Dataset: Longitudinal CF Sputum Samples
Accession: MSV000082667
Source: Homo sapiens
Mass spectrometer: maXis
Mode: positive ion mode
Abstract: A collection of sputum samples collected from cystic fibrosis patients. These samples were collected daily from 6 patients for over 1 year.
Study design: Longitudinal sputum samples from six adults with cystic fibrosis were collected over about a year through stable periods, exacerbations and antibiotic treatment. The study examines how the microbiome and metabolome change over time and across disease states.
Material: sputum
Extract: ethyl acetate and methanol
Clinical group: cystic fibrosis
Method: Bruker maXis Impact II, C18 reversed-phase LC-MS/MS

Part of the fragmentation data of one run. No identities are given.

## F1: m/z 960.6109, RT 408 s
545.340 5
544.345 9
524.355 3
522.351 10
502.282 3
482.303 8
481.313 8
480.560 2
480.307 39
341.294 3
340.290 26
339.289 100
184.071 10
104.105 4

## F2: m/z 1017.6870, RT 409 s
1017.685 81
696.905 8
545.323 7
544.334 69
523.359 48
522.354 92
518.324 7
504.338 9
497.338 24
496.336 100
339.299 7
185.074 10
184.072 62
104.109 11

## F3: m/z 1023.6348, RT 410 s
949.059 5
547.275 7
546.339 8
546.279 11
545.336 29
544.335 100
535.307 5
523.348 12
522.353 30
502.288 13
496.342 5
485.260 6
184.075 29
104.104 8

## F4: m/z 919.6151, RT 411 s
482.301 5
481.312 25
480.309 80
463.304 5
462.303 16
441.315 26
440.311 100
423.307 7
422.301 19
397.273 31
379.259 5
340.291 10
339.288 80
299.288 8

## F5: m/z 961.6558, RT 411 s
544.335 2
523.359 5
522.353 20
502.290 3
481.311 27
480.307 100
463.297 2
462.296 16
440.310 6
419.261 3
340.292 8
339.288 39
184.072 8

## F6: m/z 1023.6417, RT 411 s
728.876 9
546.346 16
546.288 24
545.339 38
544.339 100
542.317 8
522.353 32
519.775 9
502.289 37
486.266 10
485.273 9
462.295 11
339.291 13
184.072 48

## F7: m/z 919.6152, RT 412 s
482.359 26
482.308 11
481.313 16
480.308 100
463.297 12
462.301 23
441.315 11
440.315 51
438.295 22
422.302 8
397.267 23
341.299 9
339.288 49
308.302 8

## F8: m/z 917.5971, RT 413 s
483.359 22
482.358 100
482.309 4
481.309 14
480.305 54
463.296 3
462.299 12
439.302 4
438.297 35
340.292 8
339.289 30
104.106 8

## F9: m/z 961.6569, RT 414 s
524.362 5
524.270 5
523.356 31
522.354 83
483.362 21
482.358 100
481.308 9
480.307 22
462.294 5
438.295 14
340.298 4
339.287 15
184.071 12
104.108 7

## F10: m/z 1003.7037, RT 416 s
1001.688 16
774.922 6
544.340 17
524.366 4
523.357 31
522.355 100
504.332 5
482.356 30
481.339 9
480.347 33
480.292 7
339.300 5
184.076 8
104.105 6

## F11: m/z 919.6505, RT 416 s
544.327 5
505.784 7
484.366 10
483.361 20
482.359 62
481.349 30
480.340 100
439.302 17
438.298 59
398.316 7
340.292 6
339.288 13
266.288 9
104.107 9

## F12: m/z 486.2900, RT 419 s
445.264 11
427.262 6
347.290 4
315.289 5
314.275 15
313.273 100
184.079 6
173.018 5
155.036 4
155.010 15
105.111 4
104.105 6
99.010 5
98.982 10

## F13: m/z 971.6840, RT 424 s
796.358 3
579.315 4
530.348 5
511.357 3
510.356 15
509.380 29
508.376 100
508.263 7
506.361 8
506.327 4
471.284 4
464.315 5
446.302 3
86.096 4

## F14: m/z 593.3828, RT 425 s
544.350 72
495.351 31
467.372 46
462.301 28
461.305 39
459.774 31
450.336 52
398.273 36
382.267 63
358.275 56
319.138 58
268.223 100
260.196 34
200.137 26

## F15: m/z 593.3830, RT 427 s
545.347 19
544.344 100
495.347 30
462.304 19
459.778 18
450.333 28
404.229 23
383.269 41
382.268 59
320.145 18
268.228 64
200.136 20
123.111 18
86.095 18

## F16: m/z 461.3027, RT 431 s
446.304 9
416.296 11
415.288 12
390.271 10
340.257 10
313.277 18
312.270 47
310.310 31
295.245 12
292.298 100
269.235 11
254.277 16
162.022 18
116.055 8

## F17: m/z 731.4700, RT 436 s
589.546 11
495.353 33
468.362 15
467.357 50
450.322 14
382.269 100
339.291 26
338.274 19
337.271 35
269.228 11
268.226 47
240.231 11
184.072 83
95.085 11

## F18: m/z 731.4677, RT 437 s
496.353 18
495.355 48
468.364 12
467.356 54
450.337 22
383.273 31
382.269 100
339.289 10
338.274 12
337.273 28
269.229 13
268.225 54
184.071 73
87.054 12

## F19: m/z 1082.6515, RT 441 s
954.637 4
504.315 7
484.320 3
483.324 29
482.321 100
465.318 5
464.309 16
422.263 4
421.279 5
341.305 23
311.308 4
310.308 5
184.086 4
118.085 3

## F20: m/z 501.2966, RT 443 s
477.224 2
462.266 10
461.262 100
444.258 2
443.254 8
381.295 6
363.295 4
361.270 11
341.304 12
145.996 3
120.963 2
120.100 2

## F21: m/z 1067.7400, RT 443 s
1067.739 100
1058.565 6
836.602 7
835.605 9
811.676 6
790.620 7
611.452 6
608.438 6
547.360 17
546.349 45
524.367 23
482.314 6
461.251 6
341.309 10

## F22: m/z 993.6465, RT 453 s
526.306 15
525.373 7
524.364 21
524.262 8
469.348 7
468.340 37
467.324 34
466.327 100
450.329 10
448.341 6
448.317 6
341.302 7
277.069 6
104.109 5

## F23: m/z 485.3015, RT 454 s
479.242 9
466.328 5
461.237 5
446.263 4
445.269 100
427.262 8
364.968 6
342.304 5
341.313 4
312.326 4
294.316 3
221.120 3
176.992 13
136.930 4

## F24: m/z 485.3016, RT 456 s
479.236 6
448.254 6
446.271 11
445.267 100
427.265 6
365.278 4
341.308 8
313.267 4
312.318 7
296.318 4
294.317 4
247.003 4
228.976 5
176.990 16

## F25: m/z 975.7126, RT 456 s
512.397 3
511.392 30
510.390 100
510.290 5
509.378 4
508.377 21
104.106 4

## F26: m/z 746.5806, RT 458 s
607.550 11
606.554 46
605.654 3
605.546 80
604.548 5
603.543 9
577.516 37
354.151 4
339.286 3
267.261 3
265.252 7
185.080 4
184.071 100
155.013 5

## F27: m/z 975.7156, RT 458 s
800.040 5
686.872 5
630.625 5
532.359 6
514.421 6
512.385 7
511.391 31
510.392 100
510.290 16
509.377 25
508.370 63
467.330 4
412.241 5
104.105 15

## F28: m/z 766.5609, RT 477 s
710.502 5
628.563 7
578.518 12
577.521 27
444.086 4
361.275 4
339.284 6
266.256 5
194.998 10
188.106 5
185.074 11
184.072 100
164.054 5
86.097 5

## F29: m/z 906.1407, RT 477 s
904.481 9
843.514 7
813.120 9
798.931 8
790.187 8
631.598 11
630.556 9
629.541 16
628.537 54
627.532 100
626.502 9
605.165 9
502.287 8
245.121 7

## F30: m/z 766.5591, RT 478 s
763.615 6
762.608 5
709.504 5
627.548 5
580.533 4
578.515 17
577.513 30
393.252 4
313.282 4
186.074 9
185.081 8
184.111 5
184.072 100
164.006 4

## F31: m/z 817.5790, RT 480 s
814.619 6
633.579 8
632.584 6
631.562 28
629.715 4
629.564 4
606.554 4
349.342 4
274.096 4
264.262 5
207.996 9
185.075 16
184.072 100
137.054 4

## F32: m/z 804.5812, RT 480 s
802.652 13
624.441 10
606.555 17
605.550 21
603.537 9
385.276 15
341.300 11
337.279 13
295.223 9
273.115 8
266.182 9
184.073 100
137.132 9
131.082 9

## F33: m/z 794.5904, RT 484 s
794.599 9
790.622 7
608.555 6
607.554 32
606.623 7
606.546 100
605.550 93
604.542 9
603.539 15
341.303 7
339.289 10
267.267 8
195.001 25
184.073 68

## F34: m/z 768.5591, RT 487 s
709.513 6
631.553 6
627.543 7
625.561 4
605.548 5
579.518 9
578.511 8
577.514 31
367.333 4
195.002 23
185.082 9
184.072 100
146.981 10
93.069 4

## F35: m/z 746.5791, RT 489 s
607.560 4
606.550 24
605.550 52
604.540 3
603.531 5
578.532 4
577.520 14
341.304 3
339.292 4
308.295 4
267.264 3
265.252 6
185.074 5
184.073 100

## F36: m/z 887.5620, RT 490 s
885.541 14
630.558 9
629.543 26
628.535 66
627.534 100
625.512 8
605.549 11
399.193 8
342.307 7
341.305 25
283.018 54
269.221 7
184.076 31
123.118 10

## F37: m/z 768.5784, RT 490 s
710.508 9
709.522 11
631.569 8
605.555 3
580.524 4
578.515 13
577.520 18
379.043 4
361.278 4
265.251 5
195.002 15
185.077 7
184.073 100
164.004 4

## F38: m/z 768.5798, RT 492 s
768.589 14
727.515 4
726.517 4
710.508 4
709.517 8
631.582 4
628.537 4
627.549 9
578.513 11
577.520 10
361.270 6
195.001 19
185.074 5
184.071 100

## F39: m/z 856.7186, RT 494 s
854.697 7
853.705 6
716.620 5
590.839 5
577.509 6
478.319 6
385.272 16
283.015 5
278.957 5
274.083 6
264.273 5
185.075 11
184.072 100
128.105 5

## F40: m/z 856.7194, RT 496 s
854.724 6
854.676 6
854.514 7
798.552 5
577.507 9
535.177 6
526.272 5
322.158 5
297.166 5
283.064 5
283.019 15
185.073 9
184.071 100
174.030 5

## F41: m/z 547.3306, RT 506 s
545.405 19
509.287 13
487.296 11
461.261 15
432.234 9
431.237 35
397.202 10
377.179 15
376.170 21
375.173 100
320.109 17
319.108 18
208.001 14
98.064 9

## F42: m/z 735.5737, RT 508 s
735.571 3
381.289 3
380.284 19
379.281 82
185.077 7
184.073 100

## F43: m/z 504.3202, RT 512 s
487.291 12
444.357 5
432.234 8
431.237 29
393.179 6
376.171 12
375.172 100
363.281 6
320.115 8
319.108 40
289.188 6
263.049 10
219.105 6
147.111 7

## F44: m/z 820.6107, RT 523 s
820.619 10
762.575 5
761.532 9
635.599 5
634.586 9
633.574 14
631.573 7
397.237 5
204.087 6
195.006 5
186.079 5
185.078 12
184.073 100
168.064 5

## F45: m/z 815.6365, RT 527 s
815.638 13
813.676 6
813.604 4
812.666 7
812.615 7
812.545 8
811.667 6
811.601 6
628.536 5
627.533 4
274.088 5
207.998 10
185.076 7
184.072 100

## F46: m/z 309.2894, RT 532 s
309.288 100
281.314 5
209.168 4
181.125 3
174.122 3
157.104 4
131.085 5
98.045 11
97.035 4

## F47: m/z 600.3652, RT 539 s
493.482 28
492.474 73
474.464 35
462.462 14
366.140 38
265.270 13
264.268 55
236.235 43
204.086 52
187.082 15
186.077 48
168.064 61
144.065 15
138.055 100

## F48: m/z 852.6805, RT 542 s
852.676 13
850.666 32
848.635 3
808.006 4
794.614 3
793.606 8
792.597 9
791.591 17
646.616 3
645.629 3
185.076 4
184.073 100
146.980 4
86.096 6

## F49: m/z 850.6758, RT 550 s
848.648 5
794.590 4
792.595 5
788.597 4
788.560 4
605.541 4
529.502 7
528.507 11
510.490 13
300.286 5
204.157 4
185.074 7
184.073 100
104.108 4

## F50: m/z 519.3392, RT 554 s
505.391 10
504.377 31
492.470 17
369.389 10
368.389 26
351.379 14
350.375 100
265.270 11
264.267 16
236.235 18
184.073 30
155.010 12
138.053 29
98.059 12

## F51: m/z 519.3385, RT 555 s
504.385 41
492.488 14
448.356 26
369.384 13
368.386 65
351.376 19
350.379 100
264.264 11
264.222 9
236.239 31
219.197 10
184.076 11
155.009 22
86.095 10

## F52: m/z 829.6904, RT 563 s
829.686 3
827.693 3
826.681 3
773.504 2
751.541 2
650.582 2
389.233 2
385.266 4
185.077 10
184.072 100

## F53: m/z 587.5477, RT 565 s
587.547 100
585.547 7
532.282 5
528.330 8
511.242 7
298.300 5
240.099 20
225.069 9
205.017 6
184.073 41
181.032 11
151.081 7
124.996 7
104.108 8

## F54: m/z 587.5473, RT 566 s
587.547 100
529.366 8
415.301 7
354.199 8
267.126 9
240.100 12
238.117 10
184.108 9
184.072 29
181.025 26
157.102 9
125.055 12
124.998 28
104.106 31

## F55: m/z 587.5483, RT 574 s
587.550 100
585.455 6
529.356 26
440.391 4
404.276 4
310.206 4
199.132 4
184.123 5
184.072 10
179.073 4
146.977 4
137.057 4
125.093 5
104.107 10

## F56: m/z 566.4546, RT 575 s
566.457 89
327.337 22
310.313 100
309.333 17
299.306 19
282.280 84
281.293 36
185.074 19
184.071 52
124.999 14
105.108 23
104.108 66
98.980 11
86.096 10

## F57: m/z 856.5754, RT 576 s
856.575 100
854.699 6
853.697 2
852.685 3
794.607 1
387.287 2
385.272 3
283.020 1
226.119 1
185.075 3
184.073 60
166.105 1
146.982 1
125.002 1

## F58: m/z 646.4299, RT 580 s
646.426 100
601.488 11
535.302 11
474.283 19
391.204 9
327.162 9
313.163 9
281.153 11
280.150 21
266.125 10
218.149 10
190.146 9
184.072 19
150.128 11

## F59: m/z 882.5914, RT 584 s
882.588 100
880.720 3
822.550 2
604.532 4
603.530 5
389.171 2
331.333 2
319.229 2
305.979 3
283.023 4
184.073 24
179.073 2
159.117 2
104.108 2

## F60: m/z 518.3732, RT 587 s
516.400 8
475.326 7
473.519 4
473.308 14
457.324 5
420.263 4
418.252 9
417.252 44
362.193 27
361.191 100
305.132 28
250.986 7
249.069 8
184.079 4

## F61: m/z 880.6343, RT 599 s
878.692 15
558.558 11
557.535 34
556.529 100
539.523 27
538.516 67
536.513 7
318.291 10
305.984 10
300.289 16
282.273 14
264.267 12
185.079 12
184.072 82

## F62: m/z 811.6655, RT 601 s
811.666 3
809.576 4
808.587 3
752.523 4
751.522 4
628.533 5
627.534 8
605.566 3
361.270 5
337.275 5
207.997 11
185.079 6
184.072 100
146.982 7

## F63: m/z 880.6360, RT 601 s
877.688 5
810.599 8
604.536 5
558.532 9
557.531 49
556.532 100
539.526 29
538.518 55
520.500 12
318.299 11
300.299 8
282.278 12
185.082 6
184.071 46

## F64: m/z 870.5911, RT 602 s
870.589 100
810.587 4
751.509 4
685.599 4
526.159 3
450.277 4
306.002 4
262.250 3
245.916 4
184.071 6
181.081 3
146.980 7
97.065 4
86.091 3

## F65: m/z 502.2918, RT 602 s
487.338 18
432.273 18
431.269 36
379.834 7
376.215 28
375.208 100
361.276 10
350.362 8
320.153 7
319.142 62
263.078 11
187.045 8
137.157 11
121.098 8

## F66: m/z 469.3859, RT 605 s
469.388 100
409.257 6
403.327 5
395.246 6
349.358 6
326.290 7
283.018 6
282.260 7
264.267 6
252.166 5
190.037 5
179.074 6
159.113 10
147.114 9

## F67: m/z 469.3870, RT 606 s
469.382 100
377.154 7
319.196 7
270.241 10
264.269 12
250.254 9
235.102 7
221.109 7
220.994 6
202.040 9
133.065 8
125.095 10
121.062 8
86.058 7

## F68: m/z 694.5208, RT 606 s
694.521 100
692.492 4
692.449 5
632.435 3
622.294 4
613.613 3
610.491 4
577.511 4
218.001 3
209.080 3
199.055 3
184.072 6
167.068 4
97.063 4

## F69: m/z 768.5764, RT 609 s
725.505 6
711.485 5
709.521 20
631.563 10
628.544 9
627.565 5
578.534 5
577.520 12
563.538 6
332.154 5
195.002 16
184.073 100
164.014 7
146.978 6

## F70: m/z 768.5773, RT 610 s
768.585 10
710.520 5
709.515 16
631.574 4
625.525 4
577.513 6
563.543 5
408.232 4
353.174 4
352.178 8
334.165 7
204.189 4
195.003 8
184.074 100

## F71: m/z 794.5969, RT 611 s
794.604 10
792.562 10
735.531 22
606.548 34
605.551 32
603.533 27
341.296 9
339.282 15
198.976 12
195.005 25
186.078 13
185.073 11
184.072 100
146.984 13

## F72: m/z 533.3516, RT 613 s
520.504 19
389.301 12
299.305 88
282.278 57
281.299 17
265.270 25
264.267 100
252.266 15
204.087 18
168.060 14
144.061 21
139.057 11
138.055 74
126.053 15

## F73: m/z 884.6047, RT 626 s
884.606 100
882.233 5
502.433 3
448.238 4
343.263 4
338.097 4
334.200 4
290.209 3
285.264 3
252.166 4
184.072 6
113.058 5

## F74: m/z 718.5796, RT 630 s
557.529 5
556.532 17
540.527 3
539.526 12
538.522 26
520.502 3
339.290 8
318.304 4
300.288 11
282.281 10
265.277 3
264.274 8
184.073 100
125.005 4

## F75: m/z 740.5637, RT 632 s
740.565 26
736.573 8
723.553 6
699.462 6
605.541 6
497.343 11
457.403 7
419.204 10
286.222 6
255.179 8
186.112 9
184.074 100
157.130 11
99.085 6

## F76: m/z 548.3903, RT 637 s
489.337 6
475.285 6
420.224 8
419.233 29
408.268 7
365.184 10
364.180 7
363.171 100
344.228 7
307.110 20
307.080 8
296.278 8
282.276 12
210.122 6

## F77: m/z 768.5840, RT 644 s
766.553 9
710.522 12
709.523 21
697.539 9
638.441 10
605.555 10
585.522 10
578.522 16
577.514 16
249.071 9
195.000 19
184.075 100
164.011 17
146.980 12

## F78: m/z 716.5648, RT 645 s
698.558 6
537.521 6
536.508 24
519.494 10
518.495 25
506.491 9
378.273 8
339.288 11
282.276 6
266.284 8
265.271 21
264.270 100
252.267 22
184.073 44

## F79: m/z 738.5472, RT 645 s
738.550 100
735.474 5
684.530 5
514.467 5
417.308 5
279.270 5
237.102 6
233.226 7
184.073 87
168.081 6
166.061 5
164.005 9
125.132 5
123.084 5

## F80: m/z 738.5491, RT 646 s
738.544 96
735.475 8
734.582 11
697.517 6
695.480 10
681.478 7
597.506 7
395.200 9
340.291 7
336.331 7
202.071 6
186.071 6
184.072 100
161.134 7

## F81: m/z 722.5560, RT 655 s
722.556 100
720.596 2
720.457 4
719.408 3
669.594 2
667.601 2
491.379 2
482.365 2
441.271 2
307.194 2
185.070 6
184.073 38
164.006 3
124.994 3

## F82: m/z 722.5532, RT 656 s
722.556 100
459.383 1
441.238 1
435.273 1
422.282 1
361.250 1
339.276 1
308.146 2
243.125 1
190.111 1
185.077 2
184.073 13
170.051 1
149.063 1

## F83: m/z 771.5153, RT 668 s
710.518 8
709.516 9
631.562 6
629.545 11
628.536 8
605.554 7
600.504 8
577.513 7
493.328 8
265.247 8
195.001 53
185.075 7
184.073 100
147.981 6

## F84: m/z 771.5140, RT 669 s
771.518 30
769.561 14
768.527 11
711.515 13
709.520 27
632.561 12
631.557 15
587.505 12
577.508 17
195.003 100
185.075 13
184.072 97
173.019 12
164.008 11

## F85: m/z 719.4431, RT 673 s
719.439 63
716.650 9
557.542 20
538.515 16
499.294 8
498.286 33
497.274 100
339.289 37
197.115 8
184.117 11
184.074 78
181.125 10
181.082 8
153.086 8

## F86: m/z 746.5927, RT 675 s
744.541 20
684.501 8
666.536 6
609.527 8
607.565 9
606.549 14
605.551 78
603.557 6
577.516 10
194.998 9
186.080 6
184.074 100
164.005 7
124.143 7

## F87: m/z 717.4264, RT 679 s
717.426 28
547.427 3
499.283 9
498.279 31
497.369 3
497.279 100
441.216 8
405.302 3
385.175 3
339.291 8
184.072 15
177.166 3
109.101 3
95.096 4

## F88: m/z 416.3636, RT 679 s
416.366 43
281.138 8
191.243 8
191.105 17
177.124 6
177.082 6
164.092 8
152.079 16
151.075 100
150.065 18
135.082 6
123.081 18
108.056 7
95.084 6

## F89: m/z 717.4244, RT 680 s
717.427 41
575.535 7
512.287 7
499.287 14
498.284 40
497.333 11
497.276 100
363.176 10
339.292 16
267.117 9
193.156 15
193.089 7
184.071 29
173.124 6

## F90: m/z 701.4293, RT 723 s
647.375 9
646.363 38
645.366 100
640.467 10
639.457 13
638.438 12
569.323 8
515.459 11
514.470 8
387.200 8
384.180 8
194.091 8
184.069 12
163.153 9

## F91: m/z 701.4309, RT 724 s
698.543 6
697.530 8
646.374 46
645.364 100
568.312 6
429.089 6
393.423 7
379.245 7
355.068 6
340.302 6
339.290 12
180.067 6
164.995 6
137.135 6
